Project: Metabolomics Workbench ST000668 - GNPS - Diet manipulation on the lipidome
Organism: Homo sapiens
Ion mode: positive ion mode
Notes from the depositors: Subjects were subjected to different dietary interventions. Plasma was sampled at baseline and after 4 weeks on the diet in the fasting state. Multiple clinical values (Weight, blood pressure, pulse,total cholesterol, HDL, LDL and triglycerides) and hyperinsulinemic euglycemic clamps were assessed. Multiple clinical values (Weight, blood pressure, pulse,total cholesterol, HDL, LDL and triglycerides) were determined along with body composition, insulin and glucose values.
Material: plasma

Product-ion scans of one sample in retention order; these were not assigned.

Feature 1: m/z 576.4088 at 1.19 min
#mass  abundance %
133.0832  1.0
184.0723  40.0
231.0990  1.2
249.1094  1.7
263.1253  2.8
274.2718  2.2
311.2515  1.6
397.2008  13.6
435.1595  4.3
440.3507  1.8
442.2572  3.8
473.2613  6.4
476.3109  8.2
488.2987  3.8
488.3577  3.4
494.3215  100.0
559.3795  1.4
576.4100  5.4

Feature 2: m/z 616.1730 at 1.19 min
#mass  abundance %
184.0719  22.6
249.1109  2.1
263.1246  2.6
274.2692  1.7
397.1982  11.7
415.2078  1.6
435.1576  3.5
442.2647  3.1
473.2643  6.5
476.3127  7.8
488.2950  2.1
488.3556  2.0
494.2469  2.0
494.3226  100.0
557.1589  6.7
559.3719  2.8
576.4108  11.4
616.1724  65.7

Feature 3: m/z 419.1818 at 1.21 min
#mass  abundance %
133.0634  5.6
134.0694  4.2
135.0795  9.1
136.0829  6.2
149.0972  1.8
157.0985  2.7
158.1044  2.1
172.1174  3.1
199.1097  4.2
200.1125  3.4
207.1012  24.5
208.1038  12.5
263.1265  21.5
264.1299  13.8
397.1989  64.7
398.2016  100.0
398.3254  70.9
419.1798  62.5

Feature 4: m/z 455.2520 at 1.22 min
#mass  abundance %
59.0625  97.2
119.0833  3.5
157.1003  2.3
199.1133  2.2
207.0981  9.9
208.1024  5.9
217.1218  1.8
263.1261  11.1
264.1281  8.7
339.2492  1.8
380.3138  2.6
397.1991  55.1
397.2379  2.6
398.2029  64.9
398.3263  55.8
419.1786  100.0
419.3058  7.4
455.2530  16.3

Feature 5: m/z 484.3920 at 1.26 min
#mass  abundance %
88.1126  2.5
233.1168  1.1
263.2345  1.3
279.2339  1.2
385.3444  1.0
403.3564  5.7
405.1656  37.5
413.3406  1.8
421.3663  1.8
431.3506  5.8
449.3624  6.2
465.2222  100.0
465.3619  1.9
467.3670  11.2

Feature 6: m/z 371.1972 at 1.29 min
#mass  abundance %
57.0711  17.2
57.0811  2.5
59.0613  4.3
83.0480  2.0
130.0746  2.5
135.0181  1.3
137.1303  1.3
147.1207  2.7
159.0193  34.2
161.1317  1.4
215.0822  20.9
307.2513  3.9
342.2428  15.4
371.1972  100.0

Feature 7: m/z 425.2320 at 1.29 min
#mass  abundance %
124.1195  2.7
133.0637  23.9
135.1173  2.8
147.1183  5.1
149.1338  2.9
159.0195  37.1
161.1317  2.3
165.0309  3.1
199.0607  3.4
215.0832  10.7
275.1365  1.5
275.1557  3.0
291.1530  10.7
301.1448  3.1
342.2507  2.2
371.1969  100.0
371.2750  4.6
425.2297  3.7

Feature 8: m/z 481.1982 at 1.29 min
#mass  abundance %
133.0654  20.7
135.0789  5.4
141.0845  2.8
147.0830  1.4
147.1121  2.2
159.0193  23.2
165.0311  6.0
165.0862  2.3
215.0807  11.3
219.0773  4.4
275.1276  2.9
291.1394  3.0
291.1531  2.0
371.1984  100.0
371.2327  4.6
425.2297  1.2
425.3410  50.5
481.1937  51.0

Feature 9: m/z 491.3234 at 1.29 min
#mass  abundance %
133.0647  8.9
135.0755  5.1
159.0190  20.6
161.1334  2.8
165.0355  2.8
177.1221  1.9
184.0719  13.6
215.0822  17.2
219.0780  14.9
291.1577  14.6
294.1682  5.0
342.2546  10.7
371.1946  98.8
371.2303  2.8
425.3435  48.1
425.3669  4.5
481.1969  100.0
491.3216  35.8

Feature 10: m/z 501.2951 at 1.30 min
#mass  abundance %
59.0624  100.0
59.0855  3.9
119.0805  3.0
133.0633  4.3
159.0209  9.1
184.0705  13.2
215.0815  5.8
219.0726  4.7
275.1372  2.5
291.1610  7.8
342.2450  5.1
371.1986  58.0
425.3456  23.1
441.3680  3.3
481.1950  58.5
491.3218  45.5
491.3546  2.6
501.2922  41.2

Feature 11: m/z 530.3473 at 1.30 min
#mass  abundance %
88.1140  19.2
159.0200  12.0
161.1343  4.7
184.0743  20.2
219.0763  8.2
275.1414  7.3
299.2612  21.3
342.2412  18.4
371.1990  72.6
425.3412  43.5
481.2004  81.0
491.3189  44.5
491.3483  9.0
501.2560  8.3
501.2961  100.0
501.3343  8.3
501.3989  11.6
501.4185  8.3

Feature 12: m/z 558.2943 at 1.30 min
#mass  abundance %
104.1063  1.7
146.9815  3.0
337.2732  4.2
371.1964  2.6
371.2232  1.3
425.3445  1.3
439.2205  1.1
481.1933  3.7
483.2451  47.4
491.3214  2.5
499.2193  9.5
501.2938  4.5
530.3366  2.0
540.5868  1.0
542.3195  100.0
542.4230  4.7
558.2921  49.0

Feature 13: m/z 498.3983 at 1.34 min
#mass  abundance %
124.9972  2.9
133.0840  7.0
177.1089  3.0
184.0714  47.9
327.1999  10.0
337.2726  17.5
424.3381  48.0
431.1721  4.0
453.1569  4.0
460.2813  4.1
464.3153  3.3
476.3070  9.4
478.3015  42.1
481.3832  2.3
482.1993  4.0
482.3205  32.3
494.3212  100.0
498.3962  13.8

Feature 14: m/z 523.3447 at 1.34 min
#mass  abundance %
184.0732  42.2
185.0758  6.0
186.0777  5.9
327.2021  13.8
337.2717  15.5
424.3418  46.6
431.1679  3.2
460.2758  4.1
476.3120  9.1
478.3004  37.5
481.3790  6.7
482.2023  3.8
482.3259  30.4
482.4075  5.1
494.3222  100.0
498.3972  19.0
505.3331  9.5
523.3461  59.2

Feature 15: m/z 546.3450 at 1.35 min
#mass  abundance %
184.0717  37.0
185.0758  9.9
186.0773  9.7
327.2001  5.6
337.2709  6.2
424.3401  26.7
431.1697  2.9
476.3081  6.0
478.3052  20.5
481.3702  4.4
482.1964  3.5
482.3213  23.0
494.3205  44.2
498.3924  11.3
505.3335  4.1
523.3456  47.3
528.3347  5.8
546.3425  100.0

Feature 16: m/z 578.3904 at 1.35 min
#mass  abundance %
184.0716  28.1
185.0751  5.3
186.0768  2.9
337.2717  3.3
424.3402  8.3
476.3142  1.9
478.2905  3.5
478.3197  3.1
482.3208  6.8
494.3199  16.5
498.3970  4.2
502.3253  4.2
520.3365  100.0
523.3442  15.2
528.3297  3.9
546.3425  51.4
546.3903  2.6
578.3914  11.3

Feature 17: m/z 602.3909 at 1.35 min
#mass  abundance %
184.0719  18.8
424.3407  5.8
451.1601  2.8
478.2885  2.5
482.3228  5.3
494.3205  12.1
498.3870  3.0
502.3273  5.9
520.3350  100.0
523.2189  9.4
523.3188  3.0
523.3450  11.4
526.3239  2.8
544.3359  48.6
546.3458  38.7
578.3917  10.1
582.2901  49.9
602.3956  7.9

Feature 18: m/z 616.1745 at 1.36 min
#mass  abundance %
184.0714  21.0
424.3393  3.0
478.3010  4.9
482.3236  3.6
494.3175  7.0
498.4025  3.7
502.3207  9.0
518.6946  3.2
520.3379  93.5
523.2189  7.3
523.3442  11.4
544.3346  75.9
546.3417  34.3
557.1602  8.5
578.3870  9.5
582.2927  47.2
602.3289  11.7
616.1738  100.0

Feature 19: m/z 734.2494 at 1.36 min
#mass  abundance %
184.0720  4.4
478.3032  4.1
494.3284  4.9
502.3250  3.6
520.3369  39.3
523.2247  4.4
523.3459  5.3
544.3360  26.2
546.3408  15.0
557.1600  11.1
578.3895  4.5
582.2950  21.8
602.3295  5.3
602.3874  3.0
616.1723  100.0
674.2263  11.5
676.2335  6.6
734.2480  3.7

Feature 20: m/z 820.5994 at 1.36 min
#mass  abundance %
133.0859  3.5
184.0724  2.7
494.3203  3.8
520.3375  29.5
523.2188  4.2
542.3160  4.5
544.3397  20.0
546.3443  9.6
557.1628  8.9
578.3954  2.9
582.2928  14.0
602.3313  3.6
616.1749  100.0
635.3813  4.4
674.2246  5.7
676.2306  11.8
734.2452  3.5
820.5984  62.4

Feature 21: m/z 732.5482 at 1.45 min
#mass  abundance %
133.0848  3.2
177.1107  2.3
184.0721  4.6
221.1370  0.7
478.3259  0.6
496.3366  13.2
503.3029  0.7
547.3292  13.4
715.5159  1.6
730.1959  0.6
732.5433  100.0

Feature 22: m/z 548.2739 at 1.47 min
#mass  abundance %
165.0898  1.4
177.1598  1.7
184.0725  12.5
189.1630  2.7
203.1773  2.0
247.2041  2.0
287.2330  3.0
291.2302  3.9
330.2790  4.5
359.2029  6.5
361.2713  31.1
441.2318  1.9
443.2609  2.9
484.2818  15.6
485.2911  4.5
485.3457  16.5
502.2902  100.0
502.3625  32.3

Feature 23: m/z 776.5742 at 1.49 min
#mass  abundance %
133.0843  4.6
177.1105  3.0
221.1373  0.9
459.2759  0.8
503.3035  12.1
566.3195  1.5
591.3549  12.3
671.4889  1.6
688.4092  0.8
688.5170  77.1
759.5397  1.4
776.5692  100.0

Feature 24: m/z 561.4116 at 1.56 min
#mass  abundance %
133.0850  1.8
177.1116  2.8
283.1736  1.2
327.1992  1.7
371.2260  30.2
391.3515  1.0
485.3951  1.1
503.4041  4.0
520.3361  1.6
521.4164  10.3
539.4150  5.8
556.4388  100.0

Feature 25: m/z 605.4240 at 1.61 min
#mass  abundance %
133.0853  1.8
177.1110  2.7
184.0719  1.3
239.1485  1.4
283.1735  1.7
327.2005  38.1
495.3881  9.3
496.3406  1.4
510.7740  1.0
512.4141  100.0
547.3554  8.0
605.4208  94.2

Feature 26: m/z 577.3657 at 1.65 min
#mass  abundance %
146.9811  1.4
184.0723  5.0
363.2897  2.3
465.2356  1.8
498.3418  7.0
509.2608  41.0
528.3428  7.4
546.3528  100.0
568.3348  80.0
568.4453  2.6
577.3679  54.5

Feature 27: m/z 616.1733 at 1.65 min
#mass  abundance %
459.2521  1.0
498.1493  1.0
498.3521  2.3
509.2639  16.6
518.3133  1.8
519.3226  1.3
528.3455  4.6
534.2941  3.9
546.3521  39.6
547.3349  2.3
557.1620  7.6
568.3348  43.3
568.4407  1.6
575.5255  1.2
577.3694  59.6
577.4733  3.1
614.2054  2.0
616.1713  100.0

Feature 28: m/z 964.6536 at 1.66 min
#mass  abundance %
133.0849  1.7
177.1118  2.5
459.2453  5.2
496.3418  4.1
503.3048  15.8
509.2620  3.0
518.3188  100.0
546.3565  13.7
557.1598  9.1
568.3363  10.8
577.3691  21.1
616.1730  59.4
616.2817  1.8
616.4643  2.7
671.4879  3.4
676.2333  9.0
688.5189  91.6
964.6597  17.8

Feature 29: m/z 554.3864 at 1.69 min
#mass  abundance %
104.1071  1.5
184.0723  15.2
475.2198  7.7
478.3270  4.8
496.3390  100.0
518.3171  1.4
522.3533  14.2
534.2935  43.3
554.3907  8.6

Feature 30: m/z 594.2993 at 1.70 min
#mass  abundance %
104.1075  1.4
184.0723  13.5
313.2736  1.0
475.2143  3.5
478.2552  2.0
478.3256  7.0
496.3381  100.0
522.3528  5.3
534.2916  18.1
534.3401  1.3
554.3916  8.5
594.3054  38.5

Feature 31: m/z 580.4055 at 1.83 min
#mass  abundance %
183.0406  1.2
184.0720  14.3
229.0012  2.6
388.3147  1.4
435.1671  6.6
491.2318  1.6
491.3143  1.2
491.3681  4.4
504.3413  5.4
522.3525  100.0
580.4036  10.7

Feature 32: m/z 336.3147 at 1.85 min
#mass  abundance %
57.0712  1.3
89.0599  7.6
133.0847  8.3
151.0954  100.0
301.2897  1.1
319.2845  15.0
336.3157  12.5

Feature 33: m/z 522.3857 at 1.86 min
#mass  abundance %
86.0974  3.0
104.1079  16.0
124.9995  4.5
184.0729  100.0
258.1093  2.6
339.2886  5.5
445.2695  2.2
504.3441  46.7
520.6843  5.1

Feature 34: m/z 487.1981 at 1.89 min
#mass  abundance %
181.0242  5.9
184.0732  7.1
195.1215  70.3
219.0532  8.8
308.2914  7.3
325.2141  27.5
337.1943  4.4
338.2033  11.3
339.2872  98.1
353.1302  4.5
363.3082  53.9
380.3382  21.6
419.2477  4.0
462.3010  19.1
480.3071  100.0
480.3411  70.8
480.3850  5.2
487.1989  32.2

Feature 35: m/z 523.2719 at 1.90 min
#mass  abundance %
104.1072  12.4
105.1110  2.9
124.9990  3.7
184.0726  100.0
185.0756  16.5
235.1486  2.3
339.2870  2.5
340.2936  2.5
480.3064  4.2
480.3406  3.0
492.3414  3.0
505.3455  27.3
510.3531  68.2
520.3355  12.5
521.6866  2.7
523.2693  4.6

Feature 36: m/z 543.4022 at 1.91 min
#mass  abundance %
146.9805  7.8
184.0720  4.4
227.1253  1.9
327.2854  11.0
371.2386  3.0
469.2867  4.5
473.2604  30.6
487.1628  2.8
487.1913  1.4
497.3442  3.1
505.3458  7.3
510.3557  6.1
522.3492  1.8
523.3559  80.2
528.3568  10.1
528.4326  2.5
532.3352  100.0
543.3959  10.6

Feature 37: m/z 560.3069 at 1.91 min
#mass  abundance %
104.1069  1.0
146.9803  2.3
339.2864  5.3
441.2347  1.3
473.2639  2.2
485.2611  54.9
501.2286  2.6
523.3567  6.5
532.3336  7.5
543.3973  1.6
544.3348  100.0
560.3065  19.0

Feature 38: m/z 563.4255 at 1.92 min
#mass  abundance %
339.2482  8.5
339.2841  3.4
441.2344  2.0
473.2619  2.7
485.2616  49.7
501.2345  5.7
523.3537  7.6
532.3318  7.8
532.3854  1.1
542.5878  1.1
543.3951  2.8
544.3344  100.0
544.3908  1.8
560.3075  35.9
560.4553  1.2
563.4244  35.4

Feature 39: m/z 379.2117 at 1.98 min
#mass  abundance %
59.0618  6.0
149.0234  1.0
254.1255  1.4
319.1930  23.7
337.2030  100.0
337.2346  1.8
355.2077  3.2

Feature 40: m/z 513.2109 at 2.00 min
#mass  abundance %
165.0302  8.8
183.0408  15.0
184.0716  12.0
185.0777  7.1
186.0762  8.5
229.0009  28.4
337.2024  17.0
377.2323  4.3
379.1058  6.7
379.2501  36.8
417.1557  3.4
435.1667  59.3
435.3016  3.3
435.3434  4.5
453.1838  3.5
457.1485  100.0
495.3509  6.2
513.2109  38.5

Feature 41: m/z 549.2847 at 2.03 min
#mass  abundance %
59.0625  4.1
119.0844  37.0
120.0884  15.6
133.0640  8.7
184.0723  9.0
185.0764  2.9
263.1260  6.4
264.1282  6.1
307.1180  2.5
308.1204  2.4
397.1962  3.0
398.2014  7.0
409.3287  14.5
412.1833  3.9
449.3595  4.1
489.2180  4.0
490.2389  9.0
532.2745  100.0

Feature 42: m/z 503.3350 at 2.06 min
#mass  abundance %
177.1109  2.7
239.1495  1.5
283.1742  34.0
465.3755  10.3
482.3593  8.6
482.4029  64.0
487.2084  1.0
487.2995  1.1
487.3567  100.0
503.3295  18.1

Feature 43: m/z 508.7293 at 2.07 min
#mass  abundance %
177.1084  1.2
184.0707  1.6
239.1454  1.5
283.1725  31.2
283.1991  1.2
378.0965  1.1
465.3726  15.2
482.3606  10.5
482.4008  63.3
487.3550  100.0
503.2560  3.2
503.2850  1.0
503.3299  39.8

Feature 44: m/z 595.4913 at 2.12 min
#mass  abundance %
119.0850  6.1
133.0641  4.7
235.1470  1.7
243.1020  1.4
263.1275  4.7
279.1238  1.4
307.1140  3.7
321.0270  4.1
377.0899  11.0
397.1976  5.7
411.1794  6.1
433.1506  10.0
489.2142  13.1
506.2425  2.4
506.3539  1.4
531.1660  4.4
531.2693  100.0
531.3852  45.8

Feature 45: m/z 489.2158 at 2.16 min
#mass  abundance %
147.0197  14.0
165.0299  8.6
175.0132  4.0
239.1481  2.7
241.0609  3.3
321.0274  38.7
335.1760  1.4
377.0898  97.3
381.0831  1.8
403.3540  1.5
413.3430  1.9
431.3496  2.3
433.1524  62.7
437.1462  3.3
443.3328  100.0
449.3601  2.2
466.4081  19.4
489.2138  60.4

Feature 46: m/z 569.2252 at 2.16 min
#mass  abundance %
147.0197  6.1
165.0300  6.3
241.0611  2.5
321.0273  33.8
377.0894  72.9
381.0825  2.3
433.1532  44.1
437.1453  4.3
443.3321  39.0
466.4054  9.4
489.2143  43.5
489.3644  11.3
493.2051  2.4
510.3584  1.6
511.1972  1.9
511.3585  6.4
549.2669  1.8
569.2274  100.0

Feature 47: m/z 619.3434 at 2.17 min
#mass  abundance %
88.1126  21.6
89.1153  4.3
184.0711  1.3
321.0277  9.6
377.0902  27.5
433.1516  19.0
437.1494  2.6
443.3323  13.6
466.4046  3.9
489.2119  17.1
489.3570  6.0
511.1969  2.5
511.3591  5.4
532.2726  1.6
567.4473  1.3
569.2275  100.0
569.4145  17.2
577.2598  1.0

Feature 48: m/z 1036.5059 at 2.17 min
#mass  abundance %
119.0852  3.0
133.0646  1.1
263.1271  1.5
307.1165  1.7
377.0897  1.4
397.2000  5.3
411.1781  2.5
433.1544  1.4
489.2135  2.5
506.3582  1.0
531.2731  100.0
547.2647  1.1
548.2994  47.4
569.2265  7.6
569.4145  1.5
619.3787  14.2
619.4824  3.4
1036.5074  29.9

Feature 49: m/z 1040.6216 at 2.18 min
#mass  abundance %
397.1993  1.7
492.3409  1.6
510.3535  100.0
531.2723  31.1
548.2976  11.7
553.2520  1.6
619.3748  1.0
1036.5027  11.8
1040.6177  16.6

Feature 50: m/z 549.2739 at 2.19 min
#mass  abundance %
119.0856  22.3
120.0888  8.5
133.0644  4.5
134.0673  1.9
263.1270  4.7
264.1303  3.7
307.1169  1.6
308.1195  1.5
377.0892  3.2
397.1982  2.6
398.2025  6.3
412.1817  3.5
433.1520  10.0
489.2141  2.0
531.2704  2.4
532.2761  100.0
534.2728  5.5
534.3412  1.5

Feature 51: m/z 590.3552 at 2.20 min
#mass  abundance %
59.0628  12.0
419.1820  1.9
512.2000  1.0
531.2681  1.1
532.2731  1.7
553.2531  100.0

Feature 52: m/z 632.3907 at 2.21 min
#mass  abundance %
102.1285  3.6
531.2751  2.6
532.2766  1.1
553.2518  49.6
589.3234  1.3
590.3271  100.0
590.4337  2.0
632.3892  14.4

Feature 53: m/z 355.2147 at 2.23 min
#mass  abundance %
56.9688  6.0
295.1939  5.5
313.2025  100.0
331.2175  78.3
332.9758  5.8

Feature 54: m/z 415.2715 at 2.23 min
#mass  abundance %
295.1927  1.4
313.2028  12.4
331.2138  12.5
333.2480  1.0
355.2144  1.6
355.2462  1.1
355.2799  17.0
373.2240  2.1
373.2594  2.1
399.3064  100.0
415.2767  5.4

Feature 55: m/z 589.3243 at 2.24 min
#mass  abundance %
59.0628  12.8
119.0852  2.7
133.0639  0.9
263.1258  3.2
307.1155  0.7
397.1991  2.1
411.1784  1.3
511.3587  0.6
531.2712  26.0
548.2988  3.4
587.4350  0.5
589.3250  100.0

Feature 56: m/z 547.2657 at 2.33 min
#mass  abundance %
59.0623  100.0
133.0638  13.9
141.0125  4.8
146.9777  22.0
210.0777  11.7
251.0508  6.4
307.1052  14.1
341.3096  7.4
342.3038  18.6
363.1715  38.4
419.2334  43.3
449.3512  64.1
449.3889  12.8
475.2946  13.2
488.2837  28.9
492.2563  8.9
492.3737  35.8
547.2696  86.2

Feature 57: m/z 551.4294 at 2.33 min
#mass  abundance %
59.0611  7.7
119.0862  35.9
120.0876  25.7
133.0623  13.4
135.0709  8.7
146.9819  19.3
251.0507  13.6
342.3038  7.9
363.1692  9.3
419.2386  16.1
449.3567  15.2
475.3041  7.8
488.2879  38.5
492.3198  7.7
534.2847  18.7
547.2702  45.2
547.3547  100.0
547.4318  29.9

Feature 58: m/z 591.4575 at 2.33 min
#mass  abundance %
59.0624  1.5
133.0852  5.0
177.1113  4.4
283.1723  1.1
327.1985  1.9
371.2264  36.5
488.2794  1.1
547.2692  1.4
547.3531  4.3
567.4462  4.2
584.4702  100.0
591.4540  11.7

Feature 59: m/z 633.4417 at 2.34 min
#mass  abundance %
283.1719  1.6
337.2335  2.2
339.2466  1.9
371.2261  20.8
534.2867  1.5
547.3557  3.2
547.4217  1.1
567.4403  5.2
573.4197  4.4
580.4929  1.7
584.4702  100.0
591.3372  8.7
591.4495  20.0
598.4998  1.5
615.1854  1.4
615.4571  55.7
615.5168  2.4
616.1714  1.9

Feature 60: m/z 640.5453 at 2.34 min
#mass  abundance %
279.2335  1.8
339.2503  1.5
371.2265  13.2
547.3486  2.2
559.4672  1.5
567.4426  2.4
573.4131  7.1
577.4781  5.0
580.4947  3.1
584.4705  64.0
591.3337  4.8
591.4532  15.4
595.4984  1.3
615.4559  36.1
616.1617  1.5
631.4269  1.2
633.4521  100.0
640.5470  23.7

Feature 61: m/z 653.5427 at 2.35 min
#mass  abundance %
59.0617  10.9
184.0720  27.6
371.2278  5.1
552.4283  2.2
559.4738  4.5
577.4743  6.3
584.4722  34.4
591.3370  2.7
591.4483  6.5
615.4552  24.0
616.1749  2.3
633.3929  2.7
633.4527  52.9
640.4570  14.2
640.5043  1.9
640.5471  26.5
650.4340  100.0
653.5433  18.9

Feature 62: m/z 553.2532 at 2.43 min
#mass  abundance %
119.0854  6.0
133.0644  5.1
184.0726  4.7
263.1259  8.4
307.1172  3.7
397.1966  7.1
411.1768  4.3
488.2827  3.9
489.2869  14.3
506.3565  10.1
524.3677  71.7
531.2708  66.8
545.3364  3.1
545.3987  100.0
546.3439  3.1
548.2973  5.0
548.3564  47.9
553.2527  65.2

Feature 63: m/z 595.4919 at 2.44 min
#mass  abundance %
307.1218  2.5
397.1983  5.0
411.1768  3.1
489.2873  9.5
506.3622  7.3
524.3687  48.0
531.2701  43.0
545.4003  52.1
548.2915  5.1
548.3578  29.8
553.2513  74.3
553.3959  2.7
553.4534  4.6
559.4761  6.5
560.4836  3.2
577.4908  11.1
589.3242  44.4
589.4247  100.0

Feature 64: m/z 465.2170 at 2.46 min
#mass  abundance %
59.0627  6.7
117.0683  7.6
119.0847  43.8
131.0833  12.0
140.9772  4.1
149.0606  6.4
197.0728  17.2
220.1202  24.2
222.1338  7.8
223.1469  16.5
235.1476  100.0
237.1658  20.6
299.1104  12.1
299.1299  12.1
331.1424  75.8
339.2196  11.8
339.2316  10.7
362.2145  3.3

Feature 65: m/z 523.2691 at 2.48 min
#mass  abundance %
59.0620  2.9
184.0725  1.6
283.1763  3.4
339.2230  1.2
403.2108  3.8
479.3883  1.4
496.3368  1.3
496.4173  17.2
501.3731  100.0
517.3489  28.9
523.2688  5.5

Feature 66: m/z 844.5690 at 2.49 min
#mass  abundance %
146.9808  1.8
341.3031  5.9
443.2540  1.2
487.2769  70.0
546.3506  100.0
844.5683  36.9

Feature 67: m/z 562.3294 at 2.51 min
#mass  abundance %
104.1069  1.7
239.1481  8.1
428.3697  2.0
435.3645  6.3
452.3910  16.2
457.3474  100.0
503.2489  8.0
562.3225  44.3

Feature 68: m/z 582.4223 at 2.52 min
#mass  abundance %
104.1065  1.1
184.0717  11.7
219.1723  1.2
239.1483  1.7
300.2895  2.3
435.3664  3.1
452.3909  8.1
457.3474  51.8
503.2508  9.2
506.3571  5.5
524.3680  100.0
562.3232  56.1
582.4216  8.6

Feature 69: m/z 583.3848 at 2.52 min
#mass  abundance %
163.1101  1.4
184.0726  1.7
203.1414  1.0
219.1736  100.0
457.3484  3.1
506.3584  1.0
524.3687  16.3
525.3718  4.5
562.3241  4.5
583.3836  46.9

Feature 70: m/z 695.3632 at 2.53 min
#mass  abundance %
59.0621  4.3
337.0204  2.7
393.0818  3.6
469.1159  1.8
525.1765  16.4
581.2391  55.8
637.3011  100.0
654.3281  13.6
695.3543  26.7

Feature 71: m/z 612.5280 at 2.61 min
#mass  abundance %
203.1420  3.5
219.1726  95.6
220.1760  77.3
279.2295  26.3
297.2398  4.2
315.2500  6.3
371.2249  5.6
375.3588  2.6
391.3540  4.3
405.3717  6.7
435.3448  5.8
506.3551  10.0
524.3670  100.0
559.4648  11.3
577.4758  31.5
584.3834  92.6
584.4705  17.7
595.4886  22.8

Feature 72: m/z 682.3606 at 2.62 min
#mass  abundance %
525.1765  1.6
581.2378  8.5
637.3009  17.1
659.2823  29.3
680.1802  0.6
682.3577  100.0

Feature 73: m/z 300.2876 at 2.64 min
#mass  abundance %
57.0753  3.6
59.0606  1.2
69.0678  16.0
123.1166  7.1
130.9383  24.8
135.1192  3.7
136.1198  7.5
139.1123  1.9
247.1644  7.6
265.1742  7.8
283.2516  2.7
283.2670  5.4
300.2876  100.0

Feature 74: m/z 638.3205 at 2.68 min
#mass  abundance %
337.0227  5.8
338.0251  2.9
393.0841  5.0
394.0880  4.0
469.1154  1.8
470.1188  3.4
525.1771  7.8
526.1809  23.4
581.2397  14.5
582.2444  100.0
621.3059  6.0
636.2715  1.2
